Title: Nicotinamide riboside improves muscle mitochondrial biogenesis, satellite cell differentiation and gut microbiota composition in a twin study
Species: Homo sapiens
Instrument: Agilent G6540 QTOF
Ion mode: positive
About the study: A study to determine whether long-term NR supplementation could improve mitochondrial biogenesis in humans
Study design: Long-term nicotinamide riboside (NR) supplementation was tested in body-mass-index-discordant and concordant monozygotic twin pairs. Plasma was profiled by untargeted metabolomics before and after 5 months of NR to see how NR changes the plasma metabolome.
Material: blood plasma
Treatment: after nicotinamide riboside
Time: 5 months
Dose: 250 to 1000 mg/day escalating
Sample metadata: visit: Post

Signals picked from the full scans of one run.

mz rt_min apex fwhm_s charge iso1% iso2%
213.146 2.73 4.9e2 7 - - -
146.117 2.73 4.8e2 12 - - -
408.331 2.73 4.6e2 12 - - -
336.316 2.74 8.8e2 13 - - -
282.279 2.74 7.0e2 15 - - -
660.375 2.74 7.0e2 4 - - -
682.356 2.74 6.7e2 7 - - -
256.264 2.74 4.6e2 9 - - -
396.356 2.74 4.5e2 25 - - -
209.165 2.74 3.8e2 7 - - -
288.290 2.75 2.0e3 101 - - -
203.064 2.75 8.9e2 24 - - -
199.128 2.75 7.4e2 11 - - -
192.102 2.75 5.3e2 5 - - -
440.384 2.75 4.7e2 9 - - -
213.122 2.75 3.8e2 5 - - -
181.134 2.76 5.8e2 29 - - -
484.411 2.76 5.1e2 12 - - -
199.179 2.76 4.5e2 11 - - -
139.123 2.77 1.3e3 26 - - -
139.049 2.77 7.2e2 3 - - -
195.184 2.77 6.8e2 4 - - -
512.187 2.78 5.1e2 5 - - -
483.409 2.79 1.7e3 42 - - -
490.208 2.79 1.3e3 5 - - -
428.336 2.79 1.0e3 25 - - -
168.123 2.79 7.7e2 13 - - -
243.136 2.79 7.2e2 4 - - -
651.535 2.79 6.7e2 6 1 44 -
538.538 2.79 6.3e2 2 - - -
318.193 2.79 4.7e2 6 - - -
226.160 2.80 1.3e3 18 - - -
484.386 2.80 4.6e2 3 - - -
144.103 2.80 4.3e2 5 - - -
213.141 2.80 4.1e2 4 - - -
257.222 2.80 4.1e2 31 - - -
122.081 2.81 1.1e3 37 - - -
541.449 2.81 7.4e2 19 - - -
440.358 2.81 4.3e2 9 - - -
645.497 2.81 4.2e2 5 - - -
251.154 2.81 4.0e2 7 - - -
931.531 2.82 7.4e2 5 - - -
322.282 2.82 7.1e2 5 - - -
933.547 2.82 5.2e2 6 - - -
158.118 2.83 1.5e3 5 - - -
227.174 2.83 1.1e3 42 - - -
391.340 2.83 6.8e2 15 - - -
364.195 2.83 5.6e2 4 - - -
272.234 2.83 5.2e2 6 - - -
173.128 2.83 5.0e2 12 - - -
300.205 2.83 4.4e2 6 - - -
663.454 2.84 2.1e3 106 - - -
167.074 2.84 1.9e3 4 - - -
887.564 2.84 9.0e2 6 1 60 -
425.366 2.84 7.8e2 8 - - -
289.292 2.84 6.0e2 7 - - -
266.175 2.84 4.7e2 6 - - -
214.183 2.84 4.3e2 11 - - -
308.295 2.85 1.9e3 106 - - -
226.182 2.85 9.2e2 5 - - -
625.523 2.85 8.6e2 4 - - -
119.089 2.85 6.4e2 7 - - -
265.116 2.85 5.8e2 12 - - -
932.528 2.85 5.6e2 5 - - -
625.517 2.86 8.8e2 7 1 54 -
601.468 2.86 6.4e2 26 - - -
372.274 2.86 5.6e2 9 - - -
157.171 2.86 5.4e2 8 - - -
907.527 2.86 4.9e2 8 - - -
251.182 2.86 4.8e2 6 - - -
688.520 2.86 4.5e2 31 - - -
364.141 2.86 4.1e2 8 - - -
234.221 2.87 6.5e2 23 - - -
199.130 2.87 6.3e2 4 - - -
193.142 2.87 5.5e2 4 - - -
675.674 2.87 5.3e2 16 - - -
365.343 2.87 4.9e2 6 - - -
136.050 2.87 4.6e2 17 - - -
653.550 2.87 3.9e2 7 - - -
623.505 2.88 6.2e2 6 - - -
244.191 2.89 9.9e2 31 - - -
494.811 2.89 5.3e2 32 - - -
195.149 2.89 4.8e2 7 - - -
395.356 2.90 1.2e3 37 - - -
174.125 2.90 4.4e2 13 - - -
352.321 2.90 4.0e2 9 - - -
585.475 2.91 4.8e2 22 - - -
344.230 2.91 3.8e2 9 - - -
409.371 2.92 7.3e2 59 - - -
290.285 2.92 5.6e2 11 - - -
337.315 2.92 4.0e2 7 - - -
429.340 2.92 3.9e2 10 - - -
234.098 2.93 6.0e2 9 - - -
131.162 2.93 5.1e2 17 - - -
385.348 2.93 3.8e2 6 - - -
672.526 2.94 5.4e2 31 - - -
599.502 2.95 1.1e3 5 - - -
285.296 2.95 7.8e2 3 - - -
881.515 2.95 6.6e2 8 1 42 -
262.251 2.95 5.9e2 9 - - -
195.185 2.95 5.2e2 22 - - -
59.060 2.95 4.6e2 9 - - -
644.494 2.96 7.9e2 31 - - -
157.132 2.96 7.3e2 6 - - -
600.501 2.96 7.2e2 3 - - -
322.286 2.96 5.3e2 10 - - -
422.348 2.96 4.9e2 5 - - -
336.313 2.97 1.1e3 20 - - -
139.050 2.97 6.1e2 7 - - -
630.552 2.97 4.6e2 4 - - -
911.564 2.97 4.3e2 5 - - -
146.116 2.97 3.9e2 4 - - -
155.118 2.98 5.2e2 15 - - -
498.408 2.98 4.5e2 4 - - -
171.150 2.99 5.4e2 2 - - -
760.575 2.99 4.2e2 7 - - -
280.237 2.99 4.1e2 7 - - -
664.457 3.00 1.3e3 43 1 34 -
231.171 3.00 6.4e2 8 - - -
251.184 3.00 5.0e2 5 - - -
396.358 3.00 3.9e2 8 - - -
391.286 3.02 7.0e2 23 - - -
197.129 3.02 6.3e2 12 - - -
354.339 3.02 5.2e2 10 - - -
759.575 3.02 4.5e2 12 - - -
312.157 3.02 4.4e2 11 - - -
528.423 3.03 4.7e2 4 - - -
181.169 3.03 4.6e2 24 - - -
396.331 3.03 3.8e2 8 - - -
497.423 3.04 8.7e2 26 - - -
206.190 3.04 6.1e2 21 - - -
210.158 3.04 4.7e2 5 - - -
408.332 3.04 4.3e2 15 - - -
114.065 3.06 9.5e2 20 - - -
628.497 3.06 6.9e2 9 - - -
603.532 3.07 8.4e2 7 - - -
566.570 3.07 4.3e2 19 - - -
213.195 3.07 4.2e2 4 - - -
272.234 3.08 6.0e2 10 - - -
601.511 3.08 5.0e2 5 - - -
513.421 3.09 1.0e3 12 - - -
256.175 3.09 4.4e2 10 - - -
224.128 3.09 4.1e2 6 - - -
125.070 3.09 4.0e2 3 - - -
601.519 3.10 5.4e2 9 1 59 -
454.370 3.10 4.6e2 20 - - -
229.200 3.10 4.1e2 4 - - -
114.055 3.11 9.1e2 10 - - -
885.548 3.11 6.4e2 4 1 42 -
282.281 3.11 4.7e2 4 - - -
209.165 3.11 4.0e2 9 - - -
125.938 3.12 9.7e2 4 - - -
425.368 3.12 8.4e2 7 - - -
243.207 3.12 8.3e2 13 - - -
157.134 3.12 5.3e2 15 - - -
162.127 3.12 4.4e2 17 - - -
185.164 3.12 4.2e2 10 - - -
129.103 3.13 1.0e3 3 - - -
600.468 3.13 9.2e2 14 - - -
158.963 3.13 7.1e2 15 - - -
351.329 3.13 6.5e2 13 - - -
365.342 3.13 5.7e2 9 - - -
262.253 3.13 4.8e2 11 - - -
604.538 3.13 4.3e2 8 - - -
86.908 3.14 1.9e3 4 - - -
122.054 3.14 8.6e2 9 - - -
336.312 3.14 8.4e2 13 - - -
378.325 3.14 7.1e2 10 - - -
319.286 3.14 5.0e2 5 - - -
520.342 3.14 3.9e2 8 - - -
194.118 3.15 2.0e3 87 - - -
227.172 3.15 9.8e2 7 - - -
158.067 3.15 6.2e2 9 - - -
708.495 3.15 4.5e2 15 - - -
199.128 3.16 7.7e2 22 - - -
428.384 3.16 5.5e2 16 - - -
142.097 3.16 5.4e2 3 - - -
391.284 3.16 5.1e2 10 - - -
195.149 3.16 4.8e2 9 - - -
156.113 3.16 4.5e2 10 - - -
176.145 3.16 4.0e2 6 - - -
440.384 3.17 5.7e2 4 - - -
181.133 3.17 5.4e2 8 - - -
193.141 3.17 3.7e2 4 - - -
105.954 3.18 1.5e3 22 - - -
615.486 3.18 6.4e2 7 - - -
316.322 3.18 6.0e2 4 - - -
206.191 3.18 5.9e2 6 - - -
234.222 3.18 5.0e2 3 - - -
484.409 3.18 4.6e2 7 - - -
453.400 3.19 6.4e2 6 - - -
347.315 3.19 6.2e2 4 - - -
171.149 3.19 5.8e2 10 - - -
359.123 3.19 5.7e2 14 - - -
542.426 3.19 4.5e2 5 - - -
601.471 3.19 4.2e2 5 - - -
429.341 3.19 4.1e2 6 - - -
89.060 3.19 4.0e2 6 - - -
322.286 3.20 6.6e2 12 - - -
290.285 3.20 4.0e2 5 - - -
